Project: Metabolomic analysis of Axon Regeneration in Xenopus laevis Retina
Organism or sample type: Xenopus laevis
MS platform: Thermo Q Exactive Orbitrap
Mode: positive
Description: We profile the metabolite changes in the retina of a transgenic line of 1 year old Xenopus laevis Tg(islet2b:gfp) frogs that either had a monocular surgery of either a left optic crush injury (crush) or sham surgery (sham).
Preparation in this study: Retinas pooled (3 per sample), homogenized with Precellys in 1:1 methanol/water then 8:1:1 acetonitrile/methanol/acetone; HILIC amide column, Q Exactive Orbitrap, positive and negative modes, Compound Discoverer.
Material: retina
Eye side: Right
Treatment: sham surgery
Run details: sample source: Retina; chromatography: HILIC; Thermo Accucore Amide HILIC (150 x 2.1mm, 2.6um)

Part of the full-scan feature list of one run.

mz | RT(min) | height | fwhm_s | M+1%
252.019 | 3.07 | 1.1e5 | 49 | -
758.567 | 3.08 | 8.6e5 | 3 | -
780.551 | 3.08 | 6.4e5 | 6 | 54
782.568 | 3.08 | 4.0e5 | 5 | 57
229.133 | 3.08 | 3.6e5 | 17 | -
809.585 | 3.08 | 1.6e5 | 6 | -
186.148 | 3.10 | 3.4e5 | 15 | -
142.122 | 3.10 | 1.5e5 | 17 | -
194.153 | 3.12 | 8.0e5 | 16 | -
198.159 | 3.12 | 1.1e5 | 8 | -
120.055 | 3.14 | 3.5e5 | 168 | -
857.586 | 3.14 | 1.4e5 | 6 | -
457.293 | 3.14 | 1.2e5 | 37 | -
207.112 | 3.15 | 1.5e5 | 20 | -
180.058 | 3.17 | 1.3e6 | 5 | -
256.175 | 3.17 | 1.1e6 | 5 | 9
460.268 | 3.17 | 8.0e5 | 14 | 31
71.024 | 3.17 | 6.5e5 | 75 | -
432.237 | 3.17 | 5.9e5 | 5 | 25
393.285 | 3.17 | 5.0e5 | 5 | -
488.357 | 3.17 | 4.9e5 | 6 | -
610.370 | 3.17 | 3.7e5 | 4 | -
566.343 | 3.17 | 3.6e5 | 5 | 27
520.331 | 3.17 | 3.6e5 | 13 | -
220.090 | 3.17 | 3.4e5 | 5 | -
199.001 | 3.17 | 3.4e5 | 6 | -
421.316 | 3.17 | 3.4e5 | 5 | -
522.318 | 3.17 | 3.2e5 | 5 | -
430.242 | 3.17 | 3.1e5 | 4 | -
478.291 | 3.17 | 2.9e5 | 7 | -
399.249 | 3.17 | 2.9e5 | 5 | -
179.063 | 3.17 | 2.7e5 | 5 | -
452.320 | 3.17 | 2.5e5 | 4 | -
429.372 | 3.17 | 2.1e5 | 9 | -
143.081 | 3.17 | 2.1e5 | 13 | -
88.095 | 3.17 | 1.9e5 | 44 | -
305.156 | 3.17 | 1.9e5 | 5 | -
328.137 | 3.17 | 1.8e5 | 15 | -
389.256 | 3.17 | 1.5e5 | 14 | -
301.204 | 3.17 | 1.5e5 | 6 | -
